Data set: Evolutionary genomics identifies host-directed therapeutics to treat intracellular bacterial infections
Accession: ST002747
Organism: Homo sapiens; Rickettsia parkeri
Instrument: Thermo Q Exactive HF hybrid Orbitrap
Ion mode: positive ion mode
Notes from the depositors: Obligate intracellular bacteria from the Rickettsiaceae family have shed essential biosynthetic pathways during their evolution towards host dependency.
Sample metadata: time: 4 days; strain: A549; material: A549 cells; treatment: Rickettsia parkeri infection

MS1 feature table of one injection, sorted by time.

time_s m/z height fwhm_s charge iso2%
195 406.3294 8.1e5 3 1 -
195 363.1779 7.6e5 3 1 -
195 365.3027 7.8e5 2 1 -
195 606.4134 7.7e5 2 1 -
197 536.3723 1.0e6 5 1 8
198 604.4341 9.8e5 3 1 -
199 536.4078 5.8e6 3 1 -
200 558.3894 1.5e6 2 1 -
200 576.4179 2.3e6 2 1 8
200 489.3130 1.7e6 2 1 -
200 590.4334 1.5e6 2 1 7
200 236.1677 8.7e5 4 1 -
200 506.3397 8.0e5 2 1 -
201 720.5539 7.2e6 2 1 10
201 742.5358 3.6e6 2 1 10
201 560.4055 1.7e6 2 1 15
201 718.5381 1.6e6 2 1 -
201 770.5697 1.2e6 2 1 -
201 740.5198 1.1e6 2 1 -
201 748.5489 5.0e6 2 1 13
201 538.4235 4.4e6 3 1 5
201 770.5307 1.2e6 2 1 -
203 356.3521 2.5e6 3 1 -
203 628.1948 7.8e5 3 1 36
204 516.3427 2.5e6 3 1 5
204 538.3245 1.4e6 3 1 6
204 501.4626 8.8e5 2 1 -
204 515.4784 7.8e5 2 1 -
204 436.3401 1.5e6 2 1 -
204 472.4111 1.3e6 3 1 6
204 459.4155 9.3e5 2 1 -
204 256.2270 9.2e5 3 1 -
204 367.3359 1.3e6 3 1 -
208 782.5694 8.5e5 5 1 -
209 659.4815 8.0e5 3 2 -
210 637.4680 1.2e6 2 2 -
210 472.4111 9.9e5 3 1 -
210 459.4154 9.7e5 2 1 -
210 501.4624 9.5e5 2 1 -
210 515.4781 8.0e5 3 1 -
210 732.5537 2.2e6 7 1 -
210 784.5846 1.9e6 3 1 -
210 256.2269 1.1e6 3 1 -
211 734.5691 7.4e6 3 1 12
211 615.4549 1.4e6 3 2 -
211 756.5513 9.1e5 3 1 -
211 422.3263 7.0e6 2 1 -
211 450.3575 4.6e6 3 1 -
211 435.3218 2.2e6 3 - -
211 449.3373 2.2e6 3 1 -
212 429.2401 7.6e6 3 1 6
212 454.2926 3.3e6 3 1 -
212 279.1589 2.8e6 2 1 -
212 441.3549 2.5e6 3 1 -
212 798.5887 1.8e6 2 1 -
212 593.4422 1.8e6 2 2 -
212 261.1484 1.1e6 3 - -
212 819.5176 8.7e5 2 - -
212 301.7917 7.4e5 3 - -
212 571.4292 2.3e6 2 2 -
213 371.3155 1.1e6 3 - -
213 740.5225 9.7e5 2 1 -
214 549.4160 1.3e6 3 2 -
215 527.4031 8.3e5 3 2 -
216 505.3897 7.8e5 2 2 -
217 632.4652 1.5e6 3 1 -
218 580.4340 1.3e6 3 1 7
219 368.4251 9.3e6 3 1 3
220 606.4496 6.3e6 4 1 9
220 748.5486 3.1e6 6 1 -
220 748.5853 2.1e6 4 1 11
221 784.5127 1.1e6 3 1 -
222 538.3868 1.5e6 3 1 6
223 647.5121 6.3e6 2 1 9
223 760.5847 1.9e6 6 1 -
224 632.4647 6.8e6 3 1 9
224 889.4986 5.7e6 3 1 17
224 385.2734 5.5e6 4 1 4
224 564.4023 2.9e6 4 1 6
224 867.5168 2.5e6 3 1 19
224 911.4807 1.5e6 4 1 21
224 683.3134 1.3e6 3 1 -
224 968.6375 9.9e5 3 1 19
224 954.6221 9.7e5 2 1 26
224 912.5738 7.5e5 2 1 -
224 774.5640 2.2e6 4 1 -
224 784.5845 1.5e6 3 1 -
224 772.5483 9.9e5 7 1 -
225 722.5329 2.0e6 3 1 10
225 610.4078 7.8e5 4 1 -
226 810.5280 7.4e6 6 1 -
226 815.4833 2.1e6 6 1 16
226 793.5014 1.1e6 6 1 -
227 734.5691 2.5e6 4 1 -
227 786.5999 1.4e6 6 1 15
227 837.4655 8.3e5 5 1 -
227 702.2136 7.4e5 3 - -
227 736.5846 2.9e6 3 1 15
227 697.6580 3.0e6 2 1 16
227 536.4439 1.8e6 3 1 -
227 348.2015 1.7e6 92 - -
227 321.3150 1.1e6 2 1 -
228 419.3154 1.6e6 4 1 -
228 736.5129 1.4e6 6 - -
228 311.2578 1.3e6 6 1 -
228 758.5687 1.3e6 3 1 -
228 812.5352 1.1e6 6 1 -
228 760.5851 5.9e6 4 1 -
228 564.4388 1.8e6 3 1 -
228 695.5098 1.6e6 3 1 8
228 236.1676 8.0e5 8 1 -
229 441.2975 8.7e5 12 1 -
229 762.5645 9.0e5 3 1 -
229 782.5674 7.6e5 5 1 -
230 650.4757 4.2e6 3 1 7
230 750.5626 1.1e6 7 1 -
231 762.6004 8.8e6 4 1 11
231 886.5591 1.3e6 3 1 17
231 722.5337 8.0e5 3 1 10
231 784.5833 1.4e6 4 1 -
232 776.5796 4.9e6 5 1 12
233 566.4545 8.0e6 3 1 7
233 860.5438 1.9e6 4 1 -
233 836.5436 9.7e6 4 1 15
233 841.4988 2.2e6 4 1 19
233 862.5574 1.3e6 3 1 29
233 819.5169 1.3e6 3 1 15
233 337.2734 1.1e6 9 1 -
233 863.4815 7.8e5 5 1 -
234 436.4149 2.5e6 3 1 4
234 523.5197 1.1e6 3 1 -
234 592.4703 9.8e5 3 1 -
234 494.4680 9.2e5 3 1 -
234 537.5356 9.0e5 3 1 -
234 748.5489 3.3e6 7 1 -
234 806.5542 1.8e6 3 1 14
234 620.4652 8.0e5 3 1 -
235 384.3834 2.9e6 3 1 -
235 698.4735 9.8e5 7 - -
235 522.3919 2.2e6 3 1 -
238 824.5298 2.5e6 4 1 15
238 750.5639 2.3e6 4 1 14
238 547.4718 1.0e6 5 1 10
239 661.5280 7.6e6 3 1 10
239 762.6003 3.9e6 4 1 15
239 700.4911 9.6e5 18 1 -
239 802.5952 2.7e6 4 1 -
239 762.5291 2.2e6 7 1 -
239 891.5146 1.9e6 3 1 20
239 786.6001 1.9e6 5 1 -
239 385.2735 1.6e6 4 1 -
239 869.5322 1.0e6 3 1 12
239 387.2893 9.9e5 3 1 -
239 699.5440 8.8e5 6 1 -
239 745.5008 7.6e5 7 1 -
240 784.5484 1.2e6 4 1 -
241 862.5591 4.3e6 3 1 15
241 874.5460 1.2e6 9 1 13
241 867.5146 1.1e6 3 1 -
241 804.6084 9.1e5 4 1 14
241 706.4652 8.3e5 7 1 -
241 547.5196 7.4e5 3 1 -
241 537.5353 1.2e6 3 1 -
241 934.6403 1.2e6 3 1 26
241 774.2807 8.6e5 4 1 -
242 436.4148 3.5e6 3 1 5
242 494.4679 1.7e6 4 1 8
242 523.5197 1.4e6 3 1 7
242 481.4726 9.0e5 3 1 -
242 458.3969 8.1e5 3 1 -
242 536.5041 7.9e5 6 - -
242 788.6154 2.8e6 5 1 14
243 798.5621 3.9e6 3 1 -
243 750.5640 2.0e6 4 1 -
243 726.5067 1.7e6 16 - -
243 772.5501 1.1e6 4 1 -
244 724.4889 2.9e6 8 1 -
244 788.5442 2.0e6 11 1 -
244 719.5698 1.3e6 6 1 -
244 462.4304 1.0e6 3 1 12
244 698.4734 9.0e5 4 1 -
245 664.4912 7.9e5 4 1 -
245 774.5644 3.5e6 6 1 -
245 687.5435 2.2e6 4 1 11
245 780.5391 1.4e6 4 1 -
245 691.5388 9.6e5 4 1 10
246 713.3613 7.4e5 4 - -
247 812.5434 8.7e6 3 1 -
247 817.4986 1.9e6 4 1 19
247 888.5746 1.4e6 4 1 19
247 795.5165 1.4e6 3 1 14
247 313.2733 1.3e6 3 1 -
247 636.4962 1.2e6 4 1 -
247 736.5118 1.2e6 3 1 -
247 547.4718 8.0e5 4 1 -
247 708.5535 7.8e5 4 1 -
248 752.5222 5.9e6 5 1 -
248 711.3444 1.9e6 4 1 -
249 760.5554 1.5e6 8 1 -
249 512.4672 1.3e6 4 1 -
249 1373.8263 3.0e6 4 1 28
249 1378.7807 2.2e6 4 1 38
249 538.4829 1.7e6 3 1 -
249 1356.7994 4.2e6 3 1 29
250 580.4698 3.6e6 4 1 5
250 732.4809 1.6e6 11 1 -
250 738.5285 2.4e6 4 1 -
250 721.5012 1.4e6 4 1 -
251 717.5538 7.8e6 3 1 11
251 843.5137 5.0e6 4 1 15
251 800.5793 2.8e6 8 1 -
251 908.6368 2.2e6 4 1 17
251 762.5998 1.6e6 5 1 -
251 812.6139 9.8e5 8 - -
251 339.2889 7.4e6 6 1 4
251 821.5321 7.2e6 4 1 14
251 385.2732 6.7e6 4 1 -
251 780.5399 6.1e6 3 1 5
251 922.6523 2.4e6 4 1 19
251 866.5898 2.0e6 4 1 19
251 732.5549 1.2e6 12 - -
251 942.6058 9.8e5 3 1 -
252 1549.0458 2.5e6 3 1 54
252 803.5206 1.5e6 6 1 -
252 1523.0295 1.1e6 4 1 64
252 879.5855 1.0e6 4 1 23
252 782.5709 7.6e5 6 1 -
252 764.6149 2.0e6 3 1 -
252 700.4908 1.4e6 4 1 -
252 814.6301 1.1e6 4 1 -
252 786.6030 7.4e5 3 - -
253 1170.7466 1.6e6 3 1 -
253 734.5679 1.4e6 5 1 -
253 1175.7014 1.4e6 4 1 23
253 569.5137 8.6e5 3 1 -
253 741.5248 7.5e5 4 - -
253 788.6158 4.0e6 6 1 -
253 828.6104 1.5e6 4 - -
254 712.5265 2.9e6 3 1 -
254 660.4960 1.2e6 7 - -
254 1496.0690 1.6e6 4 1 53
254 807.5572 1.4e6 9 - -
254 1518.0503 9.5e5 4 1 -
254 787.5755 9.3e5 8 - -
254 778.5944 3.9e6 4 1 -
254 1377.0438 1.8e6 3 1 -
254 675.8447 1.2e6 3 - -
254 829.6135 7.9e5 3 - -
254 772.5499 7.8e5 6 1 -
254 746.5332 7.7e5 8 - -
255 676.6143 1.8e6 4 - -
255 1422.0507 1.7e6 4 1 -
255 674.5325 1.4e6 3 - -
255 676.2275 7.7e5 3 - -
255 1350.0791 8.4e6 3 1 33
255 1403.0589 4.2e6 4 1 34
255 311.2577 2.6e6 7 - -
255 676.6006 1.3e6 2 - -
255 1444.0346 1.1e6 4 1 48
255 727.5113 8.7e5 21 - -
255 1453.0711 8.6e5 4 - -
256 662.5116 5.5e6 4 1 14
256 733.5967 1.8e6 4 1 -
256 713.4987 9.7e5 4 - -
256 832.5724 9.6e5 4 - -
256 808.5842 9.4e5 7 1 -
256 708.5533 7.6e5 5 - -
256 728.4465 7.4e5 9 - -
256 566.4181 6.7e6 4 1 11
256 786.5709 1.8e6 9 - -
256 392.2278 1.6e6 83 - -
256 800.5199 7.5e5 7 - -
257 750.5051 2.6e6 11 - -
257 592.4341 2.2e6 4 - -
257 784.5848 2.0e6 4 1 -
257 847.5481 8.3e5 4 1 -
257 864.5742 8.3e6 4 1 18
257 790.6312 3.1e6 4 - -
257 758.4965 1.8e6 13 - -
257 828.5537 1.1e6 6 1 -
257 365.3049 9.9e5 7 - -
257 869.5292 7.8e5 3 - -
258 850.5437 4.9e6 4 1 14
258 573.4877 2.0e6 4 1 -
258 888.5735 1.5e6 5 1 -
258 760.5854 1.4e6 7 1 -
258 740.5210 1.2e6 14 - -
258 833.5169 1.2e6 4 - -
258 769.4991 1.1e6 4 1 -
258 738.5024 7.3e5 2 - -
259 765.5473 5.5e6 7 - -
259 900.5587 4.7e6 4 1 -
259 747.5160 4.1e6 7 1 16
259 826.5936 2.1e6 4 1 -
259 718.5292 1.9e6 14 1 -
259 751.5088 1.4e6 8 - -
259 722.5407 1.3e6 5 - -
259 759.4992 9.3e5 11 - -
259 687.5433 8.9e5 3 - -
259 737.5612 2.0e6 5 - -
260 736.4912 3.7e6 4 1 -
260 1456.0329 2.2e6 3 1 -
260 1425.0141 1.6e6 3 - -
260 1482.1129 1.5e6 2 - -
260 1454.0774 1.4e6 3 1 -
260 686.4749 1.4e6 9 - -
260 1394.0215 1.3e6 4 1 58
260 765.6123 1.0e6 4 - -
260 690.5057 6.8e6 4 1 -
260 1406.0205 6.7e6 4 1 -
260 758.5698 2.0e6 3 1 -
260 678.1780 2.0e6 4 - -
260 1409.0289 1.1e6 2 - -
260 739.5140 1.1e6 4 - -
260 736.5583 5.1e6 4 - -
260 1429.0730 2.6e6 4 1 38
260 678.8208 1.5e6 4 - -
261 1402.1136 7.4e6 3 1 30
261 301.7929 4.1e6 4 - -
261 701.2139 1.7e6 4 - -
261 677.4899 1.5e6 4 - -
261 537.3134 1.1e6 3 - -
261 1480.0932 1.1e6 2 - -
261 716.4647 1.1e6 4 - -
261 841.5783 1.1e6 6 - -
261 810.6006 1.0e6 9 - -
261 723.5413 1.0e7 4 1 11
261 750.5646 9.6e6 4 1 16
261 688.5260 4.0e6 7 - -
261 1435.0476 1.2e6 3 - -
261 1560.0834 9.5e5 3 - -
262 1482.0495 1.8e6 5 1 -
262 701.8860 1.4e6 4 - -
262 1456.0957 1.2e6 3 - -
262 759.6108 1.1e6 3 - -
262 686.5100 9.0e5 4 - -
262 779.6284 8.1e5 4 - -
262 650.5112 4.9e6 3 1 -
262 926.5742 4.7e6 4 1 18
262 802.5945 3.5e6 4 1 -
262 808.5125 2.0e6 4 - -
262 801.6482 1.2e6 7 - -
262 824.5804 1.1e6 2 - -
262 436.2538 1.1e6 12 - -
262 1451.0302 8.5e5 3 - -
263 814.5583 3.6e6 11 1 -
263 1382.0193 3.4e6 3 1 50
263 337.2734 2.7e6 7 - -
263 429.3725 2.4e6 2 - -
263 809.5160 2.3e6 4 1 -
263 766.5428 1.7e6 13 - -
263 448.3909 9.8e5 2 - -
264 826.5426 6.6e6 4 1 12
264 1405.0730 3.7e6 8 1 -
264 776.5183 1.7e6 7 - -
264 1432.0361 5.0e6 4 1 -
264 773.5309 3.9e6 5 1 -
264 1508.0679 4.9e6 5 1 -
264 1477.0476 3.9e6 4 1 49
264 705.5983 3.0e6 7 - -
264 1420.0343 2.3e6 4 1 -
264 748.5560 2.0e6 7 - -
264 1511.0757 1.0e6 3 - -
264 1513.0313 1.0e6 3 - -
265 738.5427 1.4e6 5 - -
265 1501.0451 1.1e6 4 - -
265 704.4291 4.1e6 9 - -
265 805.6439 2.4e6 8 - -
265 431.3519 2.2e6 3 - -
265 791.6266 2.0e6 9 1 -
265 705.1859 2.0e6 2 - -
265 352.0033 1.1e6 3 - -
265 352.0138 8.6e5 3 - -
266 1539.0456 3.8e6 3 1 41
266 1563.0468 3.8e6 3 1 -
266 715.5115 1.5e6 4 - -
266 830.6272 1.1e6 4 - -
266 464.4464 1.1e6 3 - -
266 599.5038 8.4e6 4 1 -
266 859.5332 6.3e6 4 1 -
266 704.8608 4.6e6 7 - -
266 834.5284 2.5e6 5 - -
266 1438.0091 1.9e6 2 - -
267 762.5742 5.3e6 6 1 -
267 576.5068 4.2e6 6 - -
267 705.5824 3.6e6 2 - -
267 704.1665 2.6e6 4 1 -
267 734.5718 2.1e6 3 - -
267 1447.0553 1.0e6 5 - -
267 808.5720 2.0e6 5 - -
268 835.5332 8.4e6 5 1 16
268 575.5029 1.0e7 13 - -
268 594.4853 6.7e6 3 1 -
268 764.5564 2.7e6 5 - -
268 807.5621 2.1e6 8 - -
268 622.4802 2.1e6 2 - -
268 689.5301 1.8e6 6 - -
268 727.5754 1.6e6 3 - -
268 1458.0517 1.0e7 7 1 -
268 426.4300 5.3e6 4 - -
